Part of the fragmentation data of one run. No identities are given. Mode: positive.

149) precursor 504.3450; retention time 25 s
m/z,Height
319.124,0.076
375.187,0.815
431.250,1.000
487.319,0.464

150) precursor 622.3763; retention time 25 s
m/z,Height
136.066,1.000
375.190,0.396
431.253,0.501
487.319,0.301
503.040,0.046

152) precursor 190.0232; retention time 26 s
m/z,Height
46.076,0.333
69.044,0.333
80.040,0.333
83.899,0.333
92.044,0.667
101.992,0.333
109.045,1.000
110.053,1.000
117.155,0.333
118.034,0.333
129.061,0.286
129.998,0.286
131.045,0.286
134.059,0.286
134.928,0.286
137.032,0.333
137.991,0.286
138.970,0.286
139.949,0.286
142.830,0.286
143.026,0.286
143.999,0.286
145.049,0.333
146.831,0.286
147.049,0.286
148.863,0.286
150.820,0.286
180.209,0.333

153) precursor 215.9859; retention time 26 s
m/z,Height
48.944,0.055
54.033,0.055
62.888,0.055
63.020,0.055
83.000,0.055
86.099,0.055
88.056,0.055
90.038,0.055
91.042,0.055
106.033,0.055
107.002,0.055
109.054,0.055
114.967,0.055
119.093,0.055
121.126,0.055
123.052,0.055
124.064,0.055
134.008,1.000
136.039,0.055
140.038,0.055
141.983,0.165
142.152,0.047
145.104,0.047
146.030,0.047
152.021,0.055
169.963,0.055
180.056,0.055
197.967,0.055

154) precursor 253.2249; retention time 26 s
m/z,Height
57.071,0.500
59.058,0.500
69.070,0.500
81.073,1.000
90.034,0.500
93.081,0.500
95.054,1.000
97.030,1.000
98.988,1.000
109.096,0.500
121.063,0.500
123.119,0.500
126.047,0.500
129.122,0.500
133.098,0.500
137.102,1.000
141.070,0.500
149.103,0.500
152.076,0.500
154.962,0.500
162.056,0.500
180.107,0.500
191.022,0.500
191.146,0.500
196.048,0.500
197.067,0.500
207.101,0.500
218.119,0.500

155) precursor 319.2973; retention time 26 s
m/z,Height
45.034,0.800
55.057,0.200
57.074,0.400
85.112,0.200
89.061,1.000
109.104,0.200
115.047,0.400
130.050,0.200
139.009,0.200
149.074,0.200
157.054,0.400
171.110,0.200
175.912,0.200
203.192,0.171
204.195,0.171
206.051,0.171
207.014,0.200
208.065,0.171
209.252,0.171
212.149,0.171
213.965,0.171
216.071,0.171
220.153,0.200
232.054,0.200
239.164,0.200
259.240,0.200
263.060,0.200
280.991,0.200

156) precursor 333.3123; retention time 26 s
m/z,Height
45.034,0.500
57.072,1.000
81.068,0.500
98.989,1.000
101.061,1.000
105.073,0.500
109.105,1.000
112.984,0.500
121.108,0.500
214.967,0.428
215.130,0.428
215.860,0.428
216.108,0.428
217.024,0.500
218.222,0.428
219.020,0.428
222.201,0.428
225.045,0.428
226.056,0.428
227.086,0.428
232.165,0.428
233.780,0.428
234.071,0.428
237.034,0.428
238.150,0.428
238.282,0.428
253.197,0.500
330.923,0.500

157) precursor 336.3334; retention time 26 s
m/z,Height
45.036,0.556
55.056,0.556
57.070,0.695
67.058,0.417
69.076,0.417
70.075,0.278
71.090,0.417
81.072,0.695
83.086,0.695
85.108,0.278
86.061,0.417
89.065,1.000
93.076,0.278
95.089,0.811
97.103,0.556
98.107,0.278
105.075,0.278
107.084,0.417
109.105,0.417
111.087,0.278
119.087,0.278
121.105,0.278
123.120,0.278
133.087,0.556
135.115,0.278
139.120,0.278
147.116,0.278
151.116,0.278

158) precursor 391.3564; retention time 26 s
m/z,Height
45.033,0.059
57.069,0.118
71.088,0.118
89.061,0.118
149.026,1.000
167.044,0.059
271.221,0.118

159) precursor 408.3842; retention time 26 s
m/z,Height
45.034,0.428
57.078,0.143
71.087,0.286
85.103,0.143
89.062,1.000
97.103,0.143
111.117,0.143
114.997,0.143
117.039,0.143
121.100,0.143
123.055,0.143
133.092,0.286
138.035,0.143
141.175,0.143
149.033,0.571
172.184,0.143
195.132,0.286
213.878,0.143
238.287,0.143
253.128,0.143
281.097,0.143
284.870,0.143
307.152,0.143
317.351,0.286
319.282,0.143
330.210,0.143
340.175,0.143
355.107,0.143

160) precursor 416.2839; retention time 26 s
m/z,Height
44.922,0.141
45.039,0.141
57.067,0.282
71.086,0.564
73.025,0.141
83.086,0.282
85.103,0.141
89.062,0.990
99.118,0.141
107.073,0.141
111.047,0.141
113.136,0.282
127.150,0.282
129.052,0.141
133.095,0.423
151.097,1.000
159.050,0.141
166.012,0.141
189.833,0.141
206.087,0.141
225.159,0.141
256.140,0.121
273.210,0.141
299.073,0.141
299.971,0.141
317.073,0.141
319.307,0.423
416.288,0.141

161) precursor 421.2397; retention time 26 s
m/z,Height
45.032,0.111
72.069,0.111
81.062,0.111
113.138,0.111
117.053,0.111
131.869,0.111
135.117,0.111
151.050,0.111
166.056,0.111
232.975,0.111
253.168,0.111
264.884,0.095
267.314,0.095
271.005,0.095
272.173,0.095
272.774,0.095
276.112,0.095
276.804,0.095
279.309,0.095
300.877,0.095
316.933,0.111
319.299,0.111
339.255,0.111
341.280,1.000
357.367,0.111
385.305,0.111
390.772,0.111
403.103,0.111

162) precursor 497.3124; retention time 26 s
m/z,Height
66.942,0.044
71.093,0.044
97.069,0.088
117.074,0.044
132.910,0.044
147.124,0.044
161.138,0.132
164.829,0.044
174.911,0.044
175.826,0.044
194.070,0.044
253.200,0.044
255.219,0.176
273.233,0.044
285.273,0.044
332.279,0.038
338.771,0.038
341.282,0.088
343.261,0.038
346.735,0.038
348.420,0.044
351.338,0.038
352.181,0.044
353.195,1.000
390.464,0.044
399.342,0.088
417.300,0.044
466.290,0.044

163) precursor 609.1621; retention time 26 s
m/z,Height
42.022,0.101
49.908,0.101
73.036,0.101
99.031,0.101
102.903,0.101
123.056,0.101
131.840,0.101
136.069,0.303
187.239,0.101
257.126,0.101
307.857,0.101
319.875,0.202
331.892,0.101
353.192,0.303
358.902,0.303
375.163,0.101
399.328,0.101
402.790,0.101
421.970,0.101
423.958,0.101
440.221,0.101
440.722,0.101
446.975,0.202
469.473,0.101
473.966,0.202
502.334,0.202
581.882,0.202
609.159,1.000

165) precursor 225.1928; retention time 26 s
m/z,Height
43.006,1.000
45.030,0.857
53.989,0.857
55.934,1.000
78.026,1.000
79.049,1.000
81.064,1.000
110.037,1.000
115.091,1.000
122.053,1.000
122.874,1.000
135.003,1.000
145.852,0.857
148.919,0.857
149.947,0.857
151.043,0.857
152.064,1.000
155.028,0.857
156.046,0.857
157.108,0.857
159.960,0.857
163.127,0.857
169.214,0.857
173.787,0.857
176.166,0.857
190.078,1.000
207.019,1.000
210.071,1.000

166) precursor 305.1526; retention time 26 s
m/z,Height
81.069,1.000
91.057,0.500
95.092,1.000
97.069,0.500
119.087,1.000
123.081,0.500
133.098,0.500
137.094,0.500
139.084,0.500
141.033,0.500
149.105,0.500
151.114,1.000
180.107,0.500
181.178,0.428
187.145,0.428
189.138,0.428
189.885,0.428
190.994,0.428
192.013,0.428
192.910,0.428
194.038,0.428
194.767,0.428
196.852,0.428
197.033,0.428
207.180,0.500
216.234,0.500
263.144,0.500
271.091,0.500

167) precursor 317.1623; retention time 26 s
m/z,Height
57.071,0.512
79.912,0.128
93.039,0.256
99.049,0.128
99.893,0.128
105.074,0.256
111.086,0.128
119.089,0.256
121.072,0.256
123.122,0.128
138.878,0.128
147.083,1.000
149.100,0.384
159.059,0.128
191.055,0.128
197.132,0.128
203.088,0.110
205.037,0.640
205.166,0.110
207.186,0.128
208.931,0.110
209.055,0.110
209.914,0.110
210.221,0.110
237.162,0.128
249.068,0.128
261.094,0.128
271.117,0.128

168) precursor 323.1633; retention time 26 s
m/z,Height
67.054,0.667
69.069,0.333
81.071,0.333
83.087,0.667
85.067,0.667
91.051,0.667
93.072,1.000
95.088,0.333
97.063,0.333
99.085,0.333
107.082,0.333
109.105,0.667
111.086,0.667
121.074,0.333
123.117,0.333
125.107,0.333
129.106,0.333
133.107,0.667
145.104,0.333
147.082,0.333
151.118,0.333
155.053,0.333
157.202,0.333
161.140,0.333
189.171,0.667
225.184,0.333
244.055,0.333
265.003,0.333

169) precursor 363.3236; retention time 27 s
m/z,Height
45.034,0.667
69.073,0.667
71.090,0.333
74.889,0.333
89.061,1.000
95.091,0.333
121.105,0.333
122.893,0.333
151.062,0.333
160.078,0.333
183.147,0.333
220.099,0.286
221.193,0.286
223.984,0.286
224.268,0.286
225.178,0.286
225.775,0.286
226.796,0.286
228.085,0.286
228.743,0.286
229.037,0.286
232.784,0.286
233.078,0.286
234.733,0.286
238.975,0.286
241.013,0.286
317.078,0.333
320.182,0.333

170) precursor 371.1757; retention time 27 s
m/z,Height
55.057,0.152
57.070,0.076
71.087,0.304
73.051,0.152
83.050,0.228
89.063,0.076
101.065,0.380
111.046,0.768
117.912,0.076
125.106,0.076
129.055,1.000
139.162,0.076
140.004,0.076
141.081,0.076
155.004,0.076
169.030,0.076
173.194,0.076
197.061,0.076
209.067,0.076
211.080,0.076
214.767,0.076
217.934,0.076
242.072,0.152
261.028,0.152
262.035,0.228
263.023,0.380
277.042,0.228
289.091,0.152

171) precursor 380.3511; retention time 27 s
m/z,Height
45.036,0.500
57.070,0.250
71.086,1.000
75.069,0.250
84.015,0.250
85.107,0.250
89.065,0.750
99.122,0.250
105.068,0.250
106.050,0.250
107.074,0.250
111.046,0.500
130.071,0.250
133.089,0.750
156.807,0.250
165.054,0.250
168.100,0.250
179.039,0.250
195.122,0.250
197.084,0.250
201.048,0.250
202.814,0.250
244.239,0.250
252.855,0.250
259.102,0.250
262.033,0.250
263.035,0.500
279.107,0.250

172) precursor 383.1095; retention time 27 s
m/z,Height
153.008,0.037
257.106,0.037
261.028,1.000
273.101,0.063
274.112,0.068
289.065,0.168
302.143,0.037
355.078,0.113
383.109,0.365

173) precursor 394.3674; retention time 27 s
m/z,Height
71.088,0.292
71.914,0.146
73.030,0.146
99.115,0.146
133.058,0.146
137.049,0.146
153.001,0.146
161.897,0.146
195.109,0.146
197.065,0.146
201.934,0.146
229.805,0.125
231.064,0.125
231.767,0.125
234.124,0.125
234.983,0.125
240.945,0.125
256.745,0.146
261.030,1.000
263.041,0.146
273.099,0.146
274.070,0.146
289.065,0.292
302.136,0.146
355.067,0.146
359.213,0.146
383.115,0.583
394.364,0.292

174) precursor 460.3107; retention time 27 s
m/z,Height
45.035,0.289
57.075,0.144
71.087,0.289
85.102,0.289
88.074,0.144
89.061,0.979
107.073,0.289
133.089,0.722
151.102,0.433
169.204,0.144
177.113,0.144
195.132,0.959
212.186,0.144
213.223,0.289
257.259,0.289
285.103,0.144
286.916,0.144
294.300,0.124
296.229,0.124
297.302,0.124
298.748,0.124
301.265,0.144
302.077,0.124
363.332,1.000
376.163,0.144
429.154,0.144
441.808,0.144
450.297,0.144

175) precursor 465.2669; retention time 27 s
m/z,Height
59.061,0.064
133.081,0.064
147.075,0.064
195.122,0.064
210.024,0.064
292.958,0.055
293.286,0.055
305.895,0.064
306.382,0.055
308.010,0.055
310.058,0.055
311.255,0.055
313.137,0.055
317.236,0.055
318.680,0.055
319.141,0.055
322.956,0.055
323.285,0.055
325.096,0.055
328.078,0.055
329.684,0.055
344.029,0.064
363.321,0.128
384.850,0.064
385.310,1.000
406.312,0.064
414.695,0.064
459.469,0.064

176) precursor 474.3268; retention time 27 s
m/z,Height
45.035,0.109
76.886,0.109
89.065,0.219
104.074,0.109
133.089,0.109
140.020,0.109
151.052,0.219
157.047,0.109
185.013,0.219
195.130,0.328
213.020,0.109
218.090,0.109
223.988,0.328
250.283,0.109
251.002,0.219
251.982,0.109
311.074,0.109
348.205,0.109
351.127,0.109
377.344,0.219
384.078,0.109
385.305,0.328
419.946,1.000
437.051,0.109
446.969,0.677
447.962,0.109
451.963,0.109
454.102,0.109

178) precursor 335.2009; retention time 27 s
m/z,Height
57.069,0.250
67.055,0.250
69.066,0.500
71.083,0.250
79.051,0.250
81.064,0.500
83.080,0.750
85.056,0.250
95.078,1.000
97.050,0.250
101.057,0.500
107.073,0.250
111.069,0.250
113.091,0.250
115.068,0.250
121.090,0.500
135.114,0.250
149.015,0.250
149.118,0.250
169.146,0.500
219.073,0.214
219.189,0.250
219.876,0.250
227.821,0.214
229.158,0.214
234.165,0.214
237.220,0.250
262.201,0.250

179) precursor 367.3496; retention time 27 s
m/z,Height
57.070,0.523
67.057,0.349
81.074,0.697
91.059,0.349
95.091,0.523
107.089,0.349
109.104,0.523
111.123,0.349
117.076,0.349
121.103,0.523
123.125,0.349
125.134,0.523
131.084,0.349
133.105,0.523
135.118,0.349
145.103,0.523
147.122,0.523
159.118,1.000
161.134,0.349
173.135,0.349
176.145,0.523
189.057,0.349
190.094,0.349
219.220,0.349
241.213,0.349
244.162,0.349
247.253,0.349
367.351,0.930

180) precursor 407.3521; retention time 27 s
m/z,Height
48.032,1.000
89.066,1.000
123.124,0.500
141.157,0.500
145.106,0.500
147.121,0.500
159.111,0.500
161.131,0.500
163.151,0.500
176.153,0.500
184.013,0.500
205.792,0.500
234.271,0.428
244.160,0.500
249.930,0.428
253.204,0.428
255.118,0.428
260.225,0.428
260.763,0.428
263.092,0.428
263.965,0.428
264.877,0.428
265.037,0.428
266.756,0.428
327.122,0.500
367.186,0.500
367.348,0.500
376.263,0.500

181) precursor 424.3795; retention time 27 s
m/z,Height
45.034,0.145
57.074,0.073
68.042,0.036
70.066,0.036
71.087,0.109
73.061,0.073
85.104,0.073
87.046,0.036
89.062,1.000
97.908,0.036
99.123,0.036
105.943,0.036
107.073,0.073
111.127,0.036
113.138,0.036
127.154,0.036
131.067,0.036
133.087,0.324
135.103,0.036
137.038,0.036
143.097,0.036
166.912,0.036
169.200,0.036
177.126,0.109
195.132,0.036
239.155,0.109
407.125,0.073
407.347,0.073

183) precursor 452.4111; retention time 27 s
m/z,Height
45.034,0.250
71.088,0.250
88.935,0.250
89.059,1.000
98.985,0.250
128.059,0.250
133.097,0.500
136.066,0.500
153.106,0.250
177.115,0.250
190.901,0.250
195.130,0.250
227.139,0.250
239.159,0.250
274.734,0.214
275.039,0.214
275.214,0.214
277.183,0.214
278.912,0.214
281.691,0.214
282.787,0.214
284.130,0.250
300.073,0.250
324.284,0.250
356.977,0.250
364.402,0.250
375.441,0.250
419.675,0.250

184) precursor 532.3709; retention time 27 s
m/z,Height
69.072,0.065
71.085,0.129
73.029,0.065
85.103,0.065
89.005,0.129
89.112,0.065
105.003,0.129
106.002,0.065
113.138,0.065
115.024,0.129
123.016,0.065
127.154,0.065
133.087,0.129
143.019,1.000
161.036,0.065
177.117,0.065
210.046,0.065
221.159,0.065
239.157,0.129
254.844,0.065
274.210,0.065
285.295,0.065
291.217,0.065
321.241,0.065
329.235,0.194
346.209,0.065
388.268,0.065
435.386,0.259

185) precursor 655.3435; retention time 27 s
m/z,Height
369.193,0.016
543.212,0.043
599.276,0.274
655.345,1.000

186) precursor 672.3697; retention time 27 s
m/z,Height
599.279,0.122
655.341,1.000

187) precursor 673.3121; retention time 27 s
m/z,Height
599.266,0.043
600.288,0.075
655.341,0.481
656.349,1.000

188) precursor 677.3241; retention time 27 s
m/z,Height
409.178,0.016
544.241,0.016
600.288,0.073
617.219,0.016
655.338,0.016
656.349,0.370
673.307,0.016
677.328,1.000

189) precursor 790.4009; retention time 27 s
m/z,Height
136.066,0.190
599.286,0.045
655.341,1.000
677.325,0.704
790.400,0.090

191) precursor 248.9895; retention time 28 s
m/z,Height
62.977,1.000
87.038,0.286
87.959,0.286
145.074,0.286
145.989,0.333
147.179,0.333
150.184,0.286
151.911,0.286
152.060,0.333
155.937,0.286
157.152,0.286
157.880,0.286
159.055,0.333
162.939,0.286
163.920,0.286
165.968,0.333
167.210,0.286
168.053,0.286
169.122,0.286
169.799,0.286
176.017,0.286
177.106,0.286
178.190,0.286
187.074,0.286
188.030,0.286
193.171,0.333
197.127,0.333
216.057,0.333

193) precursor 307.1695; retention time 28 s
m/z,Height
41.040,0.162
43.056,0.065
55.057,0.434
57.071,0.362
67.055,0.463
69.070,1.000
71.049,0.463
79.055,0.192
81.072,0.506
83.089,0.477
85.065,0.504
93.072,0.275
95.087,0.275
97.102,0.162
99.081,0.130
101.065,0.175
107.084,0.246
109.107,0.324
111.120,0.097
115.077,0.130
121.103,0.368
123.120,0.097
125.101,0.097
135.120,0.209
139.119,0.130
149.137,0.162
209.189,0.097
223.984,0.097

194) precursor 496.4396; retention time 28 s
m/z,Height
45.034,0.200
55.053,0.400
57.071,0.400
71.092,0.200
81.068,0.200
83.089,0.800
85.099,0.400
89.063,1.000
91.059,0.200
95.087,0.400
97.069,0.400
99.115,0.200
107.092,0.200
111.121,0.200
117.086,0.200
123.116,0.400
127.148,0.200
129.018,0.200
133.087,0.800
135.143,0.200
136.069,0.200
149.029,0.200
161.118,0.200
161.942,0.200
177.118,0.800
283.191,0.400
285.290,0.400
479.406,0.400

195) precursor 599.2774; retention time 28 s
m/z,Height
83.887,0.139
89.063,0.277
216.036,0.139
218.152,0.139
261.155,0.139
281.170,0.277
313.132,0.277
364.064,0.119
364.976,0.119
366.392,0.119
366.766,0.119
366.896,0.119
367.666,0.119
369.185,0.139
399.076,0.277
400.421,0.139
416.184,0.139
420.810,0.119
422.270,0.119
427.333,0.119
427.458,0.119
430.354,0.119
477.172,0.139
479.391,0.139
493.825,0.139
496.305,0.139
543.225,0.416
599.276,1.000

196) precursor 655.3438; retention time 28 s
m/z,Height
369.195,0.018
543.209,0.039
599.279,0.274
655.345,1.000

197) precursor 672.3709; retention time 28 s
m/z,Height
599.276,0.132
655.345,1.000

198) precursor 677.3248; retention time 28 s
m/z,Height
543.212,0.041
599.286,0.103
655.349,1.000
677.325,0.842

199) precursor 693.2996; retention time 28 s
m/z,Height
149.826,0.090
155.876,0.090
221.030,0.090
261.151,0.090
292.865,0.090
433.079,0.077
435.498,0.077
436.769,0.077
437.812,0.090
508.818,0.077
509.047,0.077
510.405,0.077
512.076,0.077
512.512,0.077
513.091,0.077
514.011,0.077
515.108,0.077
516.407,0.077
516.695,0.077
525.356,0.090
541.301,0.090
630.392,0.090
636.327,0.090
647.118,0.090
664.403,0.090
675.260,0.090
677.318,1.000
684.627,0.090

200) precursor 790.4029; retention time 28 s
m/z,Height
114.126,0.039
136.066,0.326
143.073,0.039
219.185,0.039
261.955,0.039
292.333,0.039
355.918,0.039
455.111,0.039
459.066,0.039
510.979,0.033
512.458,0.033
513.499,0.033
568.984,0.039
581.049,0.033
581.533,0.033
599.273,0.077
617.551,0.039
632.225,0.039
653.569,0.077
654.414,0.039
655.341,1.000
656.342,0.039
660.117,0.039
693.303,0.116
706.188,0.039
729.897,0.039
771.697,0.039
790.412,0.116

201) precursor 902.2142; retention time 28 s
m/z,Height
104.854,0.171
222.053,0.171
239.094,0.514
250.944,0.171
293.353,0.171
303.109,0.171
326.230,0.171
387.770,0.171
414.821,0.171
443.106,0.343
460.141,0.343
474.346,0.171
549.160,0.171
561.760,0.171
571.535,0.171
578.832,0.171
599.262,0.171
602.549,0.171
655.349,1.000
661.620,0.171
715.251,0.171
718.039,0.171
755.469,0.171
780.978,0.171
790.408,0.171
790.515,0.171
793.141,0.171
885.409,0.343

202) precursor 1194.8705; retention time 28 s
m/z,Height
675.373,0.005
729.316,0.005
731.458,0.005
785.395,0.005
841.445,0.009
897.536,0.011
953.573,0.014
1065.718,0.005
1177.847,0.011
1191.206,0.005
1194.866,1.000

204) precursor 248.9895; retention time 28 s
m/z,Height
62.975,1.000
70.892,0.181
122.065,0.181
123.050,0.181
129.027,0.362
159.106,0.155
160.085,0.155
160.879,0.155
161.084,0.362
163.037,0.155
165.187,0.155
166.947,0.155
167.791,0.155
168.885,0.155
169.020,0.155
171.788,0.155
174.131,0.155
174.796,0.155
176.190,0.155
177.896,0.155
178.034,0.155
179.062,0.155
180.182,0.155
180.924,0.155
181.102,0.155
181.901,0.155
182.930,0.155
184.950,0.155

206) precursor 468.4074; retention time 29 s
m/z,Height
45.034,0.207
57.070,0.069
71.088,0.138
83.064,0.069
89.063,0.775
101.083,0.069
107.052,0.069
111.118,0.069
116.055,0.069
133.089,1.000
148.997,0.069
169.202,0.207
175.110,0.138
177.126,0.069
182.037,0.069
195.134,0.069
196.976,0.069
213.231,0.069
215.033,0.069
223.977,0.138
257.259,0.207
264.955,0.069
283.177,0.138
297.161,0.069
321.798,0.069
345.201,0.138
346.366,0.069
363.319,0.069

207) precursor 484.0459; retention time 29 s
m/z,Height
101.064,0.158
133.085,0.158
136.044,0.079
137.013,0.079
139.001,0.317
141.015,0.158
155.032,0.158
165.090,0.079
205.116,0.079
233.914,0.079
294.276,0.068
294.751,0.068
295.328,0.068
295.755,0.068
301.670,0.068
302.029,0.238
302.378,0.068
303.006,1.000
312.801,0.068
312.998,0.079
314.025,0.068
315.274,0.068
315.921,0.068
361.155,0.079
428.979,0.079
438.030,0.079
467.147,0.079
484.046,0.317

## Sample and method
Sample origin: Homo sapiens
Acquired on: ABI Sciex 6600 TripleTOF
This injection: strain: MCF-7; genotype: YEATS6 knockdown; material: breast cancer cells; sample source: MCF-7 cell; chromatography: Reversed phase; ACQUITY UPLC BEH Amide (100 x 2.1mm,1.7um)
Study: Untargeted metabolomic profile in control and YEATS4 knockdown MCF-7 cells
